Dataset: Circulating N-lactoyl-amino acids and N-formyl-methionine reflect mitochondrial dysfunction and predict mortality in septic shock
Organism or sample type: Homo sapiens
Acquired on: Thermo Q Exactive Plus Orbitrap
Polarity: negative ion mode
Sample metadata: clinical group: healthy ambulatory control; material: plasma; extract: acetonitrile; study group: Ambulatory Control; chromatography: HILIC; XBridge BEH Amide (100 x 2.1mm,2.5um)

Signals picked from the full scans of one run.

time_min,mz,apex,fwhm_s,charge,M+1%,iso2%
3.76,281.176,8.9e4,11,-,-,-
3.76,253.145,8.5e4,21,-,-,-
3.76,479.229,8.3e4,5,-,-,-
3.76,395.128,7.9e4,5,-,-,-
3.76,305.009,6.6e4,15,-,-,-
3.76,190.018,6.3e4,6,-,-,-
3.76,220.887,5.6e4,65,-,-,-
3.76,185.082,5.0e4,23,-,-,-
3.76,123.020,4.4e4,32,-,-,-
3.76,380.906,3.8e4,11,-,-,-
3.78,274.003,6.0e5,6,-,-,-
3.78,243.160,5.8e5,9,1,14,-
3.78,93.035,5.0e5,6,-,-,-
3.78,464.302,4.6e5,7,1,30,-
3.78,262.014,3.4e5,6,2,23,-
3.78,230.023,3.4e5,6,-,-,-
3.78,236.103,2.2e5,9,-,-,-
3.78,128.047,1.8e5,6,-,-,-
3.78,305.055,1.6e5,7,-,-,-
3.78,359.099,1.5e5,6,-,-,-
3.78,325.166,1.2e5,7,-,-,-
3.78,232.020,9.7e4,7,-,-,-
3.78,303.652,8.3e4,12,-,-,-
3.78,153.019,7.9e4,10,-,-,-
3.78,287.091,7.6e4,20,-,-,-
3.78,182.046,7.1e4,9,-,-,-
3.78,118.970,6.4e4,25,-,-,-
3.78,88.041,6.3e4,27,-,-,-
3.78,137.987,6.3e4,7,-,-,-
3.78,235.106,6.2e4,5,-,-,-
3.78,290.645,6.2e4,10,-,-,-
3.78,262.007,6.0e4,5,-,-,-
3.78,102.038,5.2e4,45,-,-,-
3.78,94.030,5.2e4,26,-,-,-
3.78,140.035,4.5e4,12,-,-,-
3.78,94.928,4.3e4,11,-,-,-
3.78,336.899,3.8e4,5,-,-,-
3.81,137.024,6.1e5,7,1,9,-
3.81,207.014,3.3e5,14,-,-,-
3.81,263.004,3.3e5,7,-,-,-
3.81,631.242,1.9e5,6,1,32,-
3.81,143.131,1.2e5,6,-,-,-
3.81,163.061,1.1e5,7,-,-,-
3.81,96.960,9.9e4,9,-,-,-
3.81,327.163,8.9e4,5,-,-,-
3.81,289.189,8.5e4,5,-,-,-
3.81,179.038,7.4e4,18,-,-,-
3.81,130.087,7.2e4,10,-,-,-
3.81,391.209,7.0e4,9,-,-,-
3.81,259.013,7.0e4,6,-,-,-
3.81,295.808,6.8e4,19,-,-,-
3.81,187.121,5.9e4,5,-,-,-
3.81,314.152,5.9e4,16,-,-,-
3.81,177.041,5.2e4,15,-,-,-
3.81,109.029,4.6e4,7,-,-,-
3.81,136.052,4.4e4,24,-,-,-
3.81,280.937,3.8e4,22,-,-,-
3.81,171.020,3.1e4,18,-,-,-
3.83,208.935,5.9e5,10,-,-,-
3.83,100.023,4.1e5,6,-,-,-
3.83,181.072,3.0e5,9,-,-,-
3.83,144.013,2.0e5,6,-,-,-
3.83,229.120,2.0e5,6,-,-,-
3.83,144.103,2.0e5,9,-,-,-
3.83,157.028,1.8e5,11,-,-,-
3.83,539.251,1.3e5,5,-,-,-
3.83,303.002,1.1e5,7,-,-,-
3.83,197.046,1.1e5,7,-,-,-
3.83,495.224,1.0e5,5,-,-,-
3.83,309.652,1.0e5,11,-,-,-
3.83,291.084,8.0e4,9,-,-,-
3.83,206.018,7.7e4,11,-,-,-
3.83,159.025,7.5e4,9,-,-,-
3.83,227.104,7.3e4,6,-,-,-
3.83,344.165,7.3e4,8,-,-,-
3.83,273.146,7.2e4,6,-,-,-
3.83,220.062,6.1e4,15,-,-,-
3.83,183.016,5.5e4,9,-,-,-
3.83,199.171,5.0e4,27,-,-,-
3.85,116.929,6.3e5,18,-,-,-
3.85,135.895,5.5e5,14,1,6,32
3.85,160.936,4.7e5,6,-,-,-
3.85,193.035,3.8e5,6,-,-,-
3.85,597.365,3.4e5,5,1,27,-
3.85,220.971,2.8e5,14,-,-,-
3.85,210.932,2.5e5,10,-,-,-
3.85,174.964,2.5e5,19,-,-,-
3.85,132.900,2.0e5,15,-,-,-
3.85,121.051,1.9e5,9,-,-,-
3.85,262.039,1.6e5,6,-,-,-
3.85,251.095,1.6e5,8,-,-,-
3.85,272.105,1.6e5,5,-,-,-
3.85,163.007,1.5e5,9,-,-,-
3.85,238.913,1.3e5,6,-,-,-
3.85,213.017,1.3e5,11,-,-,-
3.85,229.049,1.3e5,9,-,-,-
3.85,159.939,1.3e5,6,-,-,-
3.85,235.069,1.1e5,9,-,-,-
3.85,345.166,1.0e5,5,-,-,-
3.85,166.984,1.0e5,19,-,-,-
